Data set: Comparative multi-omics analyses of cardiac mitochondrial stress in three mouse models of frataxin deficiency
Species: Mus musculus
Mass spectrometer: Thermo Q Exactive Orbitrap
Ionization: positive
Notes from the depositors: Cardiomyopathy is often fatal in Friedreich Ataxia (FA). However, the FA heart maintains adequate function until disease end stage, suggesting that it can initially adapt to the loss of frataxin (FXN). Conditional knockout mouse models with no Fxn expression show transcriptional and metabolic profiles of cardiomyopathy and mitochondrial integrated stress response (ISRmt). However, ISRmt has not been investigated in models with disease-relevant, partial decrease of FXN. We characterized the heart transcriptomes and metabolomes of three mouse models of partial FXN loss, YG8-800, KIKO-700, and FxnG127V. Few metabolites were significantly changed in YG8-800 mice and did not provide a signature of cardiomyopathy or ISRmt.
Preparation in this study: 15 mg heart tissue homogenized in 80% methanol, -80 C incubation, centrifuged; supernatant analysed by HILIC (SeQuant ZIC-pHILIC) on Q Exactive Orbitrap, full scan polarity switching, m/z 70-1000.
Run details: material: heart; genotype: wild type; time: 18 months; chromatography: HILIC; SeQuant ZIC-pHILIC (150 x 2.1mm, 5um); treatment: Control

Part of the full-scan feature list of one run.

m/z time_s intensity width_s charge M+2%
197.001 1122 2.0e6 9 1 -
114.066 1122 1.6e6 12 - -
101.071 1122 1.1e6 7 - -
140.082 1122 1.1e6 7 - -
155.974 1123 1.7e6 8 1 -
124.087 1128 1.5e7 10 1 -
200.996 1130 6.0e5 25 - -
136.062 1134 6.8e6 16 1 -
199.001 1134 1.5e6 25 - -
102.055 1134 8.3e5 33 1 -
157.975 1134 6.9e5 23 - -
85.076 1134 6.3e5 29 - -
140.002 1134 5.9e5 29 - -
118.050 1134 4.3e5 27 - -
103.050 1135 9.5e5 19 - -
99.055 1135 9.4e5 23 1 -
117.066 1140 2.6e6 19 1 -
113.071 1140 2.1e6 24 - -
98.071 1140 2.1e6 23 1 -
114.066 1140 2.0e6 24 1 15
101.071 1140 1.7e6 23 1 -
140.082 1140 1.7e6 24 1 -
123.079 1140 1.5e6 8 1 -
156.077 1140 1.3e6 19 1 6
126.066 1140 1.2e6 20 1 -
102.066 1140 9.4e5 23 - -
129.066 1140 9.3e5 19 1 -
137.082 1140 9.2e5 24 1 -
144.077 1140 8.8e5 18 1 9
142.061 1140 8.3e5 19 1 22
128.082 1140 8.2e5 19 1 -
131.081 1140 7.4e5 19 - -
138.066 1140 7.3e5 24 1 7
130.061 1140 7.3e5 19 - -
122.071 1140 7.3e5 23 - -
133.061 1140 6.5e5 19 - -
152.082 1140 6.5e5 24 - -
141.066 1140 6.4e5 23 1 7
112.087 1140 6.4e5 24 - -
132.077 1140 6.2e5 24 - -
153.077 1140 6.1e5 20 1 -
116.082 1140 6.0e5 19 - -
130.050 1140 6.0e5 53 - -
141.077 1140 5.7e5 24 - -
99.079 1140 5.7e5 6 - -
125.071 1140 5.6e5 24 1 12
155.093 1140 5.4e5 24 1 29
170.092 1140 5.4e5 24 - -
143.081 1140 5.3e5 19 - -
115.050 1140 5.2e5 19 - -
114.055 1140 5.2e5 24 - -
100.050 1140 5.2e5 24 - -
147.076 1140 4.8e5 20 - -
127.086 1140 4.7e5 24 - -
168.077 1140 4.7e5 24 - -
111.055 1140 4.6e5 19 - -
145.061 1140 4.6e5 19 - -
119.081 1140 4.6e5 23 - -
159.076 1140 4.5e5 19 - -
127.050 1140 4.3e5 19 - -
75.055 1141 7.9e5 19 - -
87.055 1141 7.8e5 19 - -
83.060 1144 7.6e5 23 - -
84.056 1144 4.2e5 23 - -
371.315 1147 1.0e6 67 1 -
114.091 1150 1.8e6 58 1 -
123.055 1150 1.2e6 19 - -
162.034 1150 1.0e6 10 - -
74.060 1150 9.1e5 23 - -
73.076 1150 7.4e5 21 - -
